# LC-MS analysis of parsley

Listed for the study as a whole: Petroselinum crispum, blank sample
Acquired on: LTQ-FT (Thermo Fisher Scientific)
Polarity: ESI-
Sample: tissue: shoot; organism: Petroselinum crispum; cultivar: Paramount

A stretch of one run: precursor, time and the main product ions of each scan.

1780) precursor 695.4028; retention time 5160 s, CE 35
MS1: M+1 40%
mz_array = [187.150,224.764,248.263,248.276,268.100,334.869,357.276,357.302,376.883,381.056,409.266,425.280,425.497,455.173,458.742,467.339,516.349,516.438,554.223,581.679,601.112,613.532,613.734,621.680,621.820,630.962,677.393,690.652];
intensity_array = [11,11,11,11,16,31,11,11,13,37,29,13,12,12,14,19,16,15,19,14,18,11,13,12,13,100,52,74];

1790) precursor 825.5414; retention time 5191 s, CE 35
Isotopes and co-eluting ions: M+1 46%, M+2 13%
mz_array = [690.659,736.706,765.523];
intensity_array = [2,2,100];

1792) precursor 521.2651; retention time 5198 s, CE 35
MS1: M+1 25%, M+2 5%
mz_array = [433.236];
intensity_array = [100];

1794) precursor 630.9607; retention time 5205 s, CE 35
mz_array = [167.894,228.229,228.281,251.244,260.729,260.744,268.764,268.849,319.002,319.049,334.867,334.904,380.967,381.061,480.066,497.131,526.149,581.460,613.570,614.111];
intensity_array = [28,48,34,44,29,37,49,65,43,35,74,32,68,100,44,68,36,40,30,39];

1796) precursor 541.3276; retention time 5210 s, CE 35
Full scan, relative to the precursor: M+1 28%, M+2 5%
mz_array = [481.307,482.310];
intensity_array = [100,43];

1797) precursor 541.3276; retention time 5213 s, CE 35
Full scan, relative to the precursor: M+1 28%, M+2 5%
mz_array = [255.233,481.307,482.311,483.314];
intensity_array = [4,100,28,3];

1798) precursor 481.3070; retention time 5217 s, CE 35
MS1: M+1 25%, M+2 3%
mz_array = [225.067,255.233,256.237];
intensity_array = [4,100,5];

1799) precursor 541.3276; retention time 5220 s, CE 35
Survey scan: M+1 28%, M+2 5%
mz_array = [167.199,216.788,216.833,230.216,266.249,281.002,281.027,281.061,303.277,303.311,350.310,373.719,373.763,460.200,460.247,460.437,483.262,483.313,509.548,509.735,525.805,526.104];
intensity_array = [8,10,9,22,9,9,13,9,9,11,19,10,10,12,11,19,13,100,9,10,8,9];

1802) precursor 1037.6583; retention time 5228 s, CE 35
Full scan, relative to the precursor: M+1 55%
mz_array = [301.781,380.468,381.033,393.165,396.711,480.240,480.486,526.316,613.850,674.510,688.271,690.505,690.617,736.667,789.283,855.701,920.829];
intensity_array = [58,32,80,26,50,27,44,36,37,44,32,32,95,100,87,40,93];

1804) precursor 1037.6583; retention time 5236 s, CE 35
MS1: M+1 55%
mz_array = [361.004,403.828,409.019,427.120,489.507,489.657,571.906,581.336,581.407,645.749,646.238,649.594,649.848,690.615,715.289,715.504,715.602,736.654,789.273,920.389,920.808,952.652,952.927,953.274,1004.522,1030.236];
intensity_array = [15,21,16,16,16,18,20,15,15,15,22,15,13,62,32,15,16,100,37,24,52,20,19,17,36,19];

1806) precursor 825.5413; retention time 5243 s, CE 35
mz_array = [236.827,269.105,291.168,371.250,409.346,418.714,502.298,536.794,536.876,536.987,537.022,552.294,581.284,588.965,590.511,614.086,614.168,638.680,638.833,736.418,736.709,765.524,766.527,767.182,770.990,787.454,788.899,789.320];
intensity_array = [3,5,3,3,3,3,9,3,3,4,4,4,3,3,4,3,4,4,3,3,14,17,100,5,6,4,3,11];

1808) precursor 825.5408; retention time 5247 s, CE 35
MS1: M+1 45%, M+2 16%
mz_array = [381.055,502.294,690.648,736.694,765.523];
intensity_array = [2,2,3,4,100];

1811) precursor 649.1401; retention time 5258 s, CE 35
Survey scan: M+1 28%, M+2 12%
mz_array = [208.092,258.955,368.251,368.324,381.059,435.683,480.166,502.293,502.350,502.575,526.153,552.281,563.287,605.015,605.155];
intensity_array = [32,79,37,44,100,38,36,37,42,35,37,32,31,33,82];

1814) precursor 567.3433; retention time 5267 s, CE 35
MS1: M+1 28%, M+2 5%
mz_array = [507.323];
intensity_array = [100];

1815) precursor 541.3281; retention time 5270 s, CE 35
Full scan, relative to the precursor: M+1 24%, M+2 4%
mz_array = [481.307];
intensity_array = [100];

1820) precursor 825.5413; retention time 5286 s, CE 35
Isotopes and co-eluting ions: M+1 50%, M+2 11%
mz_array = [240.158,255.303,266.816,293.696,296.099,307.677,307.724,326.926,349.004,349.108,349.156,381.062,425.024,434.794,480.321,491.145,536.778,672.461,673.047,681.710,681.878,690.664,693.209,693.359,736.712,765.528,766.525,814.287];
intensity_array = [6,4,5,4,7,5,4,8,4,5,6,16,10,5,4,5,5,6,6,5,6,28,5,4,18,23,100,6];

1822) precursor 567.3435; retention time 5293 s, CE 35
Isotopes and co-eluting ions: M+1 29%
mz_array = [163.093,163.119,196.000,223.781,223.800,223.815,223.833,244.823,301.765,311.371,315.724,334.863,342.216,352.063,354.075,397.655,452.718,460.194,472.761,472.833,502.283,507.323,507.752,508.325,525.915,525.985,554.673];
intensity_array = [5,4,4,6,4,4,4,4,4,4,9,9,4,5,4,8,6,4,5,4,11,100,5,41,4,4,4];

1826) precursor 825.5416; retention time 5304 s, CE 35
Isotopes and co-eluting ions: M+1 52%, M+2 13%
mz_array = [334.867,736.700,765.523];
intensity_array = [2,4,100];

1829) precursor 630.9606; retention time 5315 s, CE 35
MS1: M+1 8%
mz_array = [195.829,195.840,196.975,197.010,259.256,312.726,318.997,333.285,333.303,381.065,401.752,440.458,442.078,442.106,454.235,454.379,454.439,454.493,490.996,526.031,581.570,586.365];
intensity_array = [24,34,24,25,24,32,23,25,26,100,23,29,25,26,32,29,27,28,34,22,27,27];

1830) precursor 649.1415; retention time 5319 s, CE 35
mz_array = [177.950,192.135,224.845,224.857,303.267,303.316,314.701,320.031,334.873,370.453,381.059,386.658,402.403,402.452,421.873,421.965,501.745,501.851,502.302,516.901,516.947,523.572,605.150,610.064];
intensity_array = [18,18,18,33,19,20,19,22,52,21,58,18,24,21,24,31,18,22,54,21,19,44,100,25];

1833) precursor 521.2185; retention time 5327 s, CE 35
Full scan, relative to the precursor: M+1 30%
mz_array = [132.837,147.180,155.152,157.917,191.072,200.959,235.061,241.948,241.979,243.050,254.712,285.098,285.151,286.282,286.290,315.744,334.880,338.373,368.667,381.665,383.813,383.998,408.999,424.504,433.237,433.373,449.451,465.845];
intensity_array = [8,8,7,7,25,15,67,9,10,9,7,7,28,8,9,14,19,14,7,8,7,7,7,9,100,8,15,7];

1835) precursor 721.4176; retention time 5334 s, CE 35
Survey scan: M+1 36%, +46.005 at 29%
mz_array = [188.122,291.134,291.197,297.267,381.018,381.050,381.360,457.790,480.405,551.846,690.159,690.646,690.739,695.968,702.942,703.408];
intensity_array = [6,6,11,7,7,19,11,8,8,6,8,39,6,9,6,100];

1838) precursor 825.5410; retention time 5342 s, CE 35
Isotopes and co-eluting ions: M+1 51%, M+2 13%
mz_array = [343.693,409.272,409.301,423.487,480.487,482.870,490.554,541.723,603.161,603.237,613.949,623.432,623.648,650.004,668.462,672.390,690.680,693.873,694.057,725.479,725.571,736.701,765.523,766.526,771.285,789.331,815.243,816.306];
intensity_array = [6,7,8,4,7,5,4,9,4,4,10,5,4,8,4,5,9,5,6,6,4,16,26,100,4,8,4,4];

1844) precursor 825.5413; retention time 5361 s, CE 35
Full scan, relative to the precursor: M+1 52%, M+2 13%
mz_array = [409.249,690.612,736.647,765.523,789.271];
intensity_array = [3,5,6,100,2];

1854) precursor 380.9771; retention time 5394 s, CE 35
mz_array = [104.108,104.119,122.055,167.838,167.862,169.866,203.946,228.985,246.884,247.225,247.259,247.287,278.268,291.869,291.917,325.971,366.652];
intensity_array = [35,45,40,34,41,37,55,61,35,42,43,65,53,49,100,42,59];

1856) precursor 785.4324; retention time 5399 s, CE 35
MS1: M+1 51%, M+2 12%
mz_array = [240.967,259.116,267.131,278.137,278.160,306.819,306.962,334.849,407.142,454.095,454.160,492.762,525.812,526.310,528.211,552.616,578.042,578.345,600.107,603.783,603.967,604.148,604.307,613.683,628.070,638.148,638.434,641.618];
intensity_array = [35,23,23,25,34,29,42,30,25,23,100,28,24,32,34,33,26,22,34,25,31,23,33,23,27,27,41,25];

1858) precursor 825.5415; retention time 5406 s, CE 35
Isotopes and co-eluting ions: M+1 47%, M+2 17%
mz_array = [226.254,276.058,281.290,284.064,322.951,323.803,340.820,393.920,394.070,394.288,408.760,409.286,508.992,509.293,534.724,534.832,535.212,547.338,581.639,594.289,642.236,650.281,690.661,726.916,736.704,765.519,766.141,766.527];
intensity_array = [5,7,6,5,5,5,4,4,4,6,4,15,5,4,5,4,9,6,6,9,5,4,23,4,18,17,4,100];

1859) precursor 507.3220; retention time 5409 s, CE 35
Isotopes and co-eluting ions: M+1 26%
mz_array = [152.961,200.048,200.067,200.082,209.758,263.098,264.812,278.185,278.204,278.225,281.022,281.129,281.249,351.338,381.036,381.045,409.268,450.683,461.341,463.212,463.952,478.044,478.101,480.534,481.128,481.165,502.134,502.286];
intensity_array = [3,3,4,3,5,6,2,3,3,3,3,3,100,6,5,5,10,3,3,6,3,3,2,4,4,3,3,7];

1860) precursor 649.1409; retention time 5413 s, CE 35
mz_array = [168.793,237.773,262.735,270.163,272.011,316.352,344.168,362.744,381.047,420.503,470.411,470.472,502.284,508.780,509.041,525.976,572.835,572.938,573.020,605.152,613.537,619.927];
intensity_array = [20,25,19,36,20,19,22,27,90,23,22,25,66,24,20,20,29,28,21,100,22,24];

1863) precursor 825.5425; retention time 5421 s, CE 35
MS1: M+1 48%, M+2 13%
mz_array = [225.207,409.277,613.321,649.713,680.352,704.463,704.740,736.693,765.523,789.304];
intensity_array = [2,5,2,2,3,2,2,5,100,5];

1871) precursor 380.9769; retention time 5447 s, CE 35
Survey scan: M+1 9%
mz_array = [109.135,121.016,133.880,142.190,148.029,148.035,166.917,186.045,259.020,285.700,285.749,338.235,338.308,365.320];
intensity_array = [46,47,40,47,47,45,43,42,100,49,45,49,52,46];

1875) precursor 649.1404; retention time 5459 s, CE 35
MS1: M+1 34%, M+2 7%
mz_array = [181.800,193.090,219.896,227.942,315.736,377.914,381.061,385.092,385.200,395.171,406.397,406.675,415.080,446.738,491.823,511.143,511.227,526.370,527.608,527.681,552.311,557.606,605.152,605.268];
intensity_array = [32,20,30,36,31,20,42,24,24,21,25,20,21,27,23,22,34,23,26,22,25,26,100,22];

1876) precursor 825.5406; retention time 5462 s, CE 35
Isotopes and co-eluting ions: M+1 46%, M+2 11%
mz_array = [252.123,252.129,264.028,284.069,317.020,334.836,334.896,394.870,409.279,409.315,425.050,485.687,502.321,598.762,649.919,679.956,690.369,690.514,690.686,713.850,735.689,736.728,764.282,765.262,765.525,766.326,766.526,786.143];
intensity_array = [5,6,13,7,7,5,6,7,9,7,8,6,15,7,5,5,6,5,28,7,6,13,7,6,40,6,100,5];

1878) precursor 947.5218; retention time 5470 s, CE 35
mz_array = [269.709,298.840,313.239,334.716,334.885,338.274,409.217,409.280,466.757,494.135,521.540,525.779,525.857,526.279,581.888,629.459,629.605,648.859,690.241,690.662,736.696,785.827,850.017,878.713];
intensity_array = [22,37,23,24,20,25,44,48,21,21,35,20,22,27,22,23,23,25,32,25,100,22,66,22];

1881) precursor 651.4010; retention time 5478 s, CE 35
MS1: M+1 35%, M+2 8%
mz_array = [215.129,228.943,228.994,249.242,250.114,255.233,381.044,412.925,412.958,442.087,449.934,450.066,450.155,452.825,452.938,453.277,480.563,534.288,613.819,621.016];
intensity_array = [82,8,7,7,17,100,25,9,9,7,8,11,8,8,9,37,8,10,14,7];

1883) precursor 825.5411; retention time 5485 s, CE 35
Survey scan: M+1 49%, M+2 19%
mz_array = [260.901,260.957,334.831,334.844,334.868,336.207,358.829,405.914,409.275,507.506,507.742,581.561,599.092,613.691,613.863,624.311,624.474,649.978,664.943,665.640,690.644,691.734,716.346,716.814,736.677,765.112,765.523,789.287];
intensity_array = [3,3,3,3,3,2,2,2,4,3,4,5,3,2,3,3,2,6,2,3,6,3,3,3,8,2,100,4];

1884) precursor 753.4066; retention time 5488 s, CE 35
mz_array = [204.229,216.863,230.229,233.215,240.920,289.241,292.993,293.053,356.860,367.031,388.792,397.836,408.980,409.273,423.314,441.085,508.148,567.773,613.422,613.963,654.868,690.662,712.134,712.294,713.389,717.585,717.977,736.696];
intensity_array = [25,29,31,21,23,23,21,20,21,27,21,18,24,36,18,24,26,26,22,19,20,100,23,25,26,22,24,69];

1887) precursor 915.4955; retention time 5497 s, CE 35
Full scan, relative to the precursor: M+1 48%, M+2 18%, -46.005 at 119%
mz_array = [314.949,351.387,391.759,409.273,413.302,413.376,457.780,525.894,526.303,526.684,526.763,664.389,677.722,690.642,705.709,721.885];
intensity_array = [21,48,20,100,27,20,25,23,20,24,35,55,20,85,46,22];

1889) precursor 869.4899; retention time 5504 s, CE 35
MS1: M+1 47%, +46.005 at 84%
mz_array = [277.217,278.221,287.077,301.092,305.088,379.125,397.136,415.148,591.267,592.271,609.277,610.282,657.350,658.353,675.360,676.362,690.645];
intensity_array = [21,3,6,3,4,16,13,2,100,10,41,4,58,6,39,4,6];

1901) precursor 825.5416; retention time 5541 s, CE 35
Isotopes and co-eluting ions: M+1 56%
mz_array = [235.821,252.987,264.805,285.122,286.087,310.925,311.677,323.033,351.665,409.273,441.996,458.928,460.429,502.287,503.399,661.425,684.631,684.899,690.631,710.489,720.585,736.675,764.526,765.523,765.771,772.711,773.060,789.291];
intensity_array = [4,3,5,5,3,4,5,4,4,8,4,4,7,8,3,3,3,5,9,3,3,9,4,100,4,3,4,9];

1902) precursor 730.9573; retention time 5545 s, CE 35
mz_array = [218.077,225.075,249.188,256.237,280.124,291.930,292.193,355.382,355.657,377.310,391.744,393.315,412.112,418.913,424.348,429.891,448.733,532.864,543.704,546.655,552.955,553.118,587.132,643.768,678.588,690.628,723.078,723.468];
intensity_array = [29,32,31,29,27,27,25,29,26,55,29,32,30,25,28,27,28,32,44,28,28,25,34,25,38,100,29,29];

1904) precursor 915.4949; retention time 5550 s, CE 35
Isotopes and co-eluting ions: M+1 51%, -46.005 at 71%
mz_array = [266.752,315.727,356.317,409.271,455.084,455.115,481.731,494.951,495.126,508.766,518.619,518.748,520.155,520.389,536.956,537.160,581.810,628.911,629.026,690.638,707.758,736.685,828.559,913.392];
intensity_array = [18,49,19,63,19,19,18,21,24,30,24,25,18,17,18,17,20,33,25,100,22,85,25,35];

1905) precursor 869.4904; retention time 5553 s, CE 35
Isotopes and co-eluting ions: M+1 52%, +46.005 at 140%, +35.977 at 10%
mz_array = [227.039,277.125,277.217,334.858,358.890,379.125,397.137,418.221,418.357,476.113,491.860,590.185,590.979,591.266,609.204,609.279,613.673,648.955,657.218,657.349,673.897,675.212,675.362,675.495,690.644,736.680,765.984,850.007];
intensity_array = [4,4,21,8,4,39,30,4,4,4,6,4,4,100,5,32,4,4,4,42,4,4,43,4,17,4,4,8];

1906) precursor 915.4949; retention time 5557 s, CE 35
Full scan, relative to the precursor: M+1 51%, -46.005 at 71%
mz_array = [251.979,310.320,334.854,371.184,397.914,398.037,398.083,400.395,409.262,439.758,481.807,487.231,529.422,568.980,569.235,580.157,650.229,659.320,690.626,736.668,849.847,850.006,860.828,874.510,874.637,893.446,911.692,912.204];
intensity_array = [30,25,69,24,25,21,31,25,75,24,22,24,25,28,27,52,24,52,86,90,26,100,33,24,35,21,38,24];

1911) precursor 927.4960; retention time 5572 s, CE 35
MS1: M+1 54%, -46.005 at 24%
mz_array = [267.760,313.201,350.263,417.875,417.907,424.875,425.017,462.869,463.125,502.300,614.057,668.590,690.651,789.306,917.358];
intensity_array = [14,14,19,16,17,16,29,14,21,47,15,16,100,41,15];

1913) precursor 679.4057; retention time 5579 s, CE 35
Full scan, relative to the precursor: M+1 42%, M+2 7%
mz_array = [211.134,220.901,249.186,253.071,253.092,284.241,315.682,315.707,315.723,334.860,380.886,395.483,409.266,411.380,429.214,447.224,450.797,478.795,612.489,612.657,613.221,613.506,614.120,614.423,649.239,649.526];
intensity_array = [85,16,100,9,20,11,7,11,8,24,7,17,21,7,38,87,7,8,7,13,8,9,11,8,8,8];

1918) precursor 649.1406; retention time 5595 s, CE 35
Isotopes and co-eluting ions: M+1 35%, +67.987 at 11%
mz_array = [184.123,184.859,232.030,232.084,262.805,262.845,269.836,269.880,269.898,282.197,315.730,357.382,361.291,409.278,425.015,457.838,457.888,480.252,525.904,538.987,539.187,543.954,544.378,604.919,605.156,613.466,613.642,614.012];
intensity_array = [21,19,23,20,25,35,31,20,29,26,60,25,32,69,44,29,20,20,24,26,23,30,26,23,100,20,19,19];

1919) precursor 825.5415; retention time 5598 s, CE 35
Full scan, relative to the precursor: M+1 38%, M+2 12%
mz_array = [224.901,288.745,288.858,288.880,293.744,299.785,370.321,409.250,409.283,477.744,480.430,502.283,526.232,563.459,613.707,638.889,639.129,639.359,690.668,705.924,706.557,736.679,737.456,738.706,738.971,764.558,765.524,766.440];
intensity_array = [4,4,4,5,4,5,5,5,10,4,7,10,12,4,4,4,4,5,11,4,5,11,6,6,4,4,100,4];

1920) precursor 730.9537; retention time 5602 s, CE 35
mz_array = [206.867,218.126,218.149,247.886,249.843,255.249,289.740,302.160,302.181,409.281,411.147,417.851,436.799,437.004,446.372,446.401,536.810,536.948,594.332,609.165,609.751,613.085,630.272,649.587,657.443,672.081,690.137,690.663];
intensity_array = [25,21,21,23,22,34,24,21,28,88,26,29,36,28,24,21,22,21,25,26,23,22,30,23,27,33,23,100];

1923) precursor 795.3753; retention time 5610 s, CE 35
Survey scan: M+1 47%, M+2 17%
mz_array = [244.076,263.071,263.217,294.842,303.829,315.724,319.098,324.686,334.853,350.170,409.264,417.227,425.006,463.682,463.774,480.372,480.523,502.276,529.412,539.163,690.630,730.956,736.672,736.810,743.235,748.460,749.367,789.285];
intensity_array = [6,7,7,6,7,13,7,8,16,9,24,9,17,6,7,7,6,16,8,8,33,100,28,6,7,15,22,18];

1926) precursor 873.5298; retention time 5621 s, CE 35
mz_array = [275.310,322.392,442.008,460.398,460.692,460.760,480.336,480.398,526.164,543.210,552.517,586.579,613.572,623.412,632.807,649.709,649.949,652.773,690.626,716.909,736.205,736.651,736.859,789.202,789.435,813.510,827.528,849.973];
intensity_array = [4,6,10,7,5,5,6,8,17,7,11,5,5,5,7,5,8,10,20,11,6,12,5,5,8,100,30,13];
